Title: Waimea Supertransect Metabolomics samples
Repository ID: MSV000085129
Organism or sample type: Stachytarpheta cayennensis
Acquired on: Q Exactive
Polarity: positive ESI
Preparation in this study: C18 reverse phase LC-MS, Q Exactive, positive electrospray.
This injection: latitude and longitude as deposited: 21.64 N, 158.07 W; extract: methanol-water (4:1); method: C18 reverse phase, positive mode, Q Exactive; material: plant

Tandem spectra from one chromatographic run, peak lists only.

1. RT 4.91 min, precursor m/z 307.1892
91.0547 24
93.0704 23
99.0810 33
105.0702 25
117.0701 24
121.0652 28
129.0701 28
131.0857 41
145.1013 23
147.0807 24
149.0598 100
155.0857 23
173.0963 28
175.0754 43
191.1067 24
209.1173 20
289.1786 31
307.1873 84

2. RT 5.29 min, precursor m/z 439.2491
81.0705 3
107.0863 2
160.0861 4
231.0996 2
243.1358 21
257.1149 100
285.1470 3
325.2145 3
380.3157 10
407.2204 9
421.2371 6
439.2470 45

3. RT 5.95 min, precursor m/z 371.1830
81.0704 7
93.0708 6
95.0500 7
105.0706 7
107.0860 9
111.0815 6
121.1016 9
130.9524 7
131.0473 9
136.0493 6
145.0623 9
174.0651 9
205.0841 8
263.1266 9
270.8289 6
290.0582 6
341.7278 8
371.1815 100

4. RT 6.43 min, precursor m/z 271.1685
81.0705 34
91.0547 45
95.0863 32
109.1019 30
117.0700 35
129.0704 32
133.1021 25
141.0710 25
143.0863 27
147.0809 26
155.0853 34
157.0656 27
159.0803 43
169.1009 33
211.1488 42
229.1595 29
243.1740 43
271.1671 100

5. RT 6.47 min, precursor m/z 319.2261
79.0549 46
81.0705 38
91.0546 45
93.0704 32
99.0809 63
105.0703 33
117.0701 53
119.0859 70
129.0698 30
131.0862 27
143.0857 38
145.1011 29
151.1118 70
157.1021 27
169.1012 42
185.1322 32
187.1115 44
319.2237 100

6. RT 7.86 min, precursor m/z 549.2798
149.0186 100
171.0029 6
445.2330 12
549.2798 14

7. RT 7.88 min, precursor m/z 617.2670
149.0186 100
171.0028 4
217.0060 13
445.2320 8
549.2802 26
571.2609 4

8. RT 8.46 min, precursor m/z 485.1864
90.9771 4
139.0187 2
203.0677 11
206.1546 2
213.1088 2
230.0421 2
231.7765 2
349.2115 100
412.1303 2
456.3996 2
467.3131 4
471.0593 2
474.5425 2

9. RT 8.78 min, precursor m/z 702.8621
90.9771 39
158.9640 52
226.9514 100
294.9375 3
362.9268 17
430.9112 3
585.8348 2
642.1213 2

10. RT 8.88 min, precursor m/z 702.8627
90.9772 43
158.9641 51
226.9514 100
294.9390 5
362.9256 18
430.9140 6
647.0465 2

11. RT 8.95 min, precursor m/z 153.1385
79.9971 1
88.0047 1
89.0024 14
98.0078 4
100.0141 1
101.0116 3
112.0182 3
117.9597 6
135.9700 3
140.9754 1
153.1386 100

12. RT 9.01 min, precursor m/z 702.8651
90.9771 41
158.9642 51
226.9515 100
294.9393 6
362.9260 17
430.9137 4

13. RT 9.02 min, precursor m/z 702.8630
90.9772 31
158.9642 51
226.9515 100
294.9393 3
362.9265 16
430.9135 3

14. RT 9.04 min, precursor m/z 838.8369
90.9771 26
149.1609 2
158.9641 38
226.9515 100
235.8951 2
294.9384 4
295.7833 2
362.9263 22
430.9160 17

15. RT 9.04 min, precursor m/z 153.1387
79.9972 1
88.0047 1
89.0025 12
98.0077 4
100.0143 1
101.0113 2
112.0184 3
117.9598 4
135.9702 2
140.9758 1
153.1387 100

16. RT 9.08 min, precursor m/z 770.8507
90.9771 46
158.9642 46
187.1286 2
226.9515 100
229.8959 3
362.9257 17
408.2559 3
430.9140 7
560.5278 3

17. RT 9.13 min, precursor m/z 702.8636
90.9772 33
158.9642 46
226.9515 100
294.9395 3
362.9264 16
430.9142 4

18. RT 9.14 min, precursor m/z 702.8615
90.9772 43
158.9641 50
226.9515 100
294.9396 3
362.9264 20
430.9165 5

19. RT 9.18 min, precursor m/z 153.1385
79.9974 1
88.0049 1
89.0025 11
96.0812 1
98.0077 3
100.0146 1
101.0117 3
112.0183 3
117.9598 5
125.1076 1
135.9703 2
140.9757 1
153.1387 100

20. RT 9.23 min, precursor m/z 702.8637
90.9771 39
158.9641 50
226.9514 100
294.9401 4
362.9265 19
430.9161 5

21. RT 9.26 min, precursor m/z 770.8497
90.9771 38
158.9640 46
177.9624 2
187.2226 2
226.9515 100
238.0982 2
310.2056 2
362.9265 22
403.7379 2
420.4919 2
430.9136 12

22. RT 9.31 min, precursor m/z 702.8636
90.9771 39
158.9641 53
226.9514 100
294.9409 5
362.9261 17
430.9146 5

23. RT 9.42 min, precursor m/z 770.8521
90.9772 35
158.9641 53
226.9515 100
294.9397 2
362.9267 19
430.9113 9

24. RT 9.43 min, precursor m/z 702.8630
90.9772 46
158.9641 57
226.9515 100
294.9380 5
362.9257 19
430.9147 5

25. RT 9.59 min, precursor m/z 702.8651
90.9772 35
158.9641 48
226.9515 100
294.9379 4
362.9263 18
430.9128 5

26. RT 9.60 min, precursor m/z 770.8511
90.9772 36
158.9642 44
226.9515 100
294.9364 3
362.9264 20
430.9131 9

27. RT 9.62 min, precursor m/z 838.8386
90.9772 29
158.9642 45
226.9516 100
294.9403 5
362.9263 21
430.9134 16

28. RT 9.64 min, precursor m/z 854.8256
90.9773 14
100.9599 5
158.9649 6
174.9531 100
200.9519 46
226.9513 12
242.9414 22
308.8662 6
310.9278 47
378.9167 35
446.9021 20
480.2516 8
514.8918 8

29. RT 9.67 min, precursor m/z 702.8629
90.9771 40
158.9641 49
226.9515 100
294.9374 4
362.9260 19
430.9144 4

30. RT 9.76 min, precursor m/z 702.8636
90.9772 40
158.9641 48
226.9515 100
294.9392 5
362.9263 19
430.9147 5

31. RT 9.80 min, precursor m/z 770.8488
90.9772 35
158.9642 44
226.9516 100
294.9382 4
362.9265 19
430.9135 9

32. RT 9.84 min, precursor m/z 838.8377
90.9772 30
158.9641 44
226.9515 100
294.9387 4
362.9265 22
430.9136 17

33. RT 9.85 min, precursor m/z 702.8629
90.9772 39
158.9641 48
226.9515 100
294.9388 5
362.9263 18
430.9120 4

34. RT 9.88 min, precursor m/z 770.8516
90.9772 37
158.9641 47
226.9515 100
294.9384 2
362.9257 18
430.9133 10

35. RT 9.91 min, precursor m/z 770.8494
90.9772 36
158.9641 48
226.9515 100
294.9395 4
362.9262 21
430.9135 11

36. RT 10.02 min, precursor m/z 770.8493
90.9772 36
158.9642 47
226.9516 100
294.9386 4
362.9264 19
430.9138 9

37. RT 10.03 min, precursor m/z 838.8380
90.9772 27
158.9642 45
226.9516 100
294.9392 3
362.9265 22
430.9134 17

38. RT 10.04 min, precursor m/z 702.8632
90.9772 38
158.9642 48
226.9516 100
294.9393 3
362.9262 19
430.9129 4

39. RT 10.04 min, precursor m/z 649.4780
195.9705 22
235.9635 5
263.9579 36
277.1597 3
285.9426 8
303.9520 5
331.2238 4
331.9453 25
353.9312 7
399.9360 10
401.0667 4
421.9172 6
464.2244 3
533.3914 18
538.3519 3
591.4441 5
631.4700 6
649.4805 100

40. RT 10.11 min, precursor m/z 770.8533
90.9772 35
158.9642 47
226.9515 100
294.9381 4
362.9267 18
430.9138 9

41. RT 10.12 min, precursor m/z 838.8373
90.9772 30
158.9642 41
226.9516 100
294.9389 5
362.9265 22
430.9133 15

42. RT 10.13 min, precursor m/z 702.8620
90.9772 39
158.9642 49
226.9516 100
294.9388 4
362.9265 15
430.9143 4

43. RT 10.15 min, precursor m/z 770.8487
90.9772 35
158.9641 45
226.9515 100
294.9388 4
362.9261 20
430.9135 10

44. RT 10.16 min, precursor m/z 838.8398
90.9772 29
158.9642 43
226.9516 100
294.9398 5
362.9263 20
430.9144 16

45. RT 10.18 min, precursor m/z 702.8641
90.9772 37
158.9642 50
226.9516 100
294.9389 5
362.9263 19
430.9135 5

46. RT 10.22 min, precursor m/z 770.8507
90.9772 35
158.9642 46
226.9515 100
294.9403 3
362.9264 18
430.9139 8

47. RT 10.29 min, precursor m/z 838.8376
90.9772 30
158.9641 41
226.9515 100
294.9386 5
362.9265 25
430.9138 17

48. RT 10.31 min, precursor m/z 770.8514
90.9772 33
158.9641 43
226.9515 100
294.9392 3
362.9265 19
430.9137 8

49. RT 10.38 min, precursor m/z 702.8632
90.9772 41
158.9642 50
226.9515 100
294.9384 4
362.9263 18
430.9146 5

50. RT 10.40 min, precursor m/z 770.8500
90.9772 36
158.9642 47
226.9516 100
294.9382 3
362.9264 20
430.9140 10

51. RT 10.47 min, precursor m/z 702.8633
90.9772 40
158.9642 49
226.9516 100
294.9388 4
362.9263 18
430.9142 4

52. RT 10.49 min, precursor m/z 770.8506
90.9772 37
158.9642 47
226.9516 100
294.9370 3
362.9264 19
430.9138 9

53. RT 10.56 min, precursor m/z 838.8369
90.9772 32
158.9642 44
226.9516 100
294.9378 5
362.9263 24
430.9135 18

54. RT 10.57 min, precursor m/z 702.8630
90.9772 40
158.9642 51
226.9516 100
294.9388 4
362.9266 16
430.9155 4

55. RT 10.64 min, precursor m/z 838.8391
90.9772 32
158.9641 43
226.9516 100
294.9393 4
362.9261 20
430.9136 15

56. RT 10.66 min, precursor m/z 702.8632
90.9772 40
158.9642 52
226.9516 100
294.9384 5
362.9261 18
430.9138 5

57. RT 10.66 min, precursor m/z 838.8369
90.9772 30
158.9642 43
226.9515 100
294.9390 3
362.9267 23
430.9135 16

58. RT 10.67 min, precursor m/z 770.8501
90.9772 37
158.9642 52
226.9516 100
294.9398 3
362.9268 18
430.9158 8

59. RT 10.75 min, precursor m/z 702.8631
90.9772 39
158.9641 50
226.9515 100
294.9389 4
362.9263 18
430.9154 4

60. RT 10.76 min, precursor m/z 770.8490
90.9772 39
158.9642 46
226.9515 100
294.9397 4
362.9267 17
430.9157 10

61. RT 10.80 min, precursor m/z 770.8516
90.9772 32
158.9641 46
226.9515 100
294.9387 3
362.9260 19
430.9144 9

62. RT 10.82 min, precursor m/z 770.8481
90.9772 40
158.9642 50
226.9515 100
294.9394 4
362.9268 20
430.9144 7

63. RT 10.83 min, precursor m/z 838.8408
90.9772 29
158.9642 46
226.9516 100
294.9390 3
362.9265 22
430.9135 15
498.9072 2

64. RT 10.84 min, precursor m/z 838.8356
90.9772 29
158.9642 45
226.9515 100
294.9387 5
362.9266 23
430.9144 16
498.9034 2

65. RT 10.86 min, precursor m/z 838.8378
90.9772 29
158.9640 39
226.9515 100
294.9396 6
362.9266 22
430.9138 18

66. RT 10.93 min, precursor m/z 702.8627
90.9772 37
158.9641 50
226.9515 100
294.9390 4
362.9261 18
430.9140 4

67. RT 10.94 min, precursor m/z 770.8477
90.9771 42
158.9641 49
226.9514 100
294.9395 5
362.9261 18
430.9139 11

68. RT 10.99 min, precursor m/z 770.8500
90.9771 33
158.9641 51
226.9516 100
294.9393 4
362.9264 18
430.9148 9

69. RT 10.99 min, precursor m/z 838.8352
90.9771 32
158.9642 48
226.9516 100
294.9389 4
362.9270 26
430.9142 17
467.6793 2

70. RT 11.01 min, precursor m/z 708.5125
96.8793 3
107.0048 3
117.9843 2
180.2307 3
195.2293 3
200.9524 6
327.0789 10
383.1407 22
439.2039 63
448.9303 4
495.2657 100
551.3293 53
607.3920 49
660.1348 3
663.4534 46

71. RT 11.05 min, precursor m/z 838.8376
90.9772 26
158.9642 41
226.9516 100
294.9402 3
362.9262 19
421.7217 2
430.9120 14
498.8967 3
789.1479 2

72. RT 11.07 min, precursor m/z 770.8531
90.9772 36
158.9640 50
226.9515 100
294.9392 2
362.9260 19
430.9131 7

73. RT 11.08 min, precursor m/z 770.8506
90.9771 33
158.9642 47
226.9515 100
294.9402 4
362.9258 17
430.9134 11

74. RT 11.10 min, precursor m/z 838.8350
90.9772 30
157.8365 2
158.9642 39
192.0049 2
226.9516 100
294.9402 6
362.9258 22
430.9143 16
498.9019 3
788.7440 2
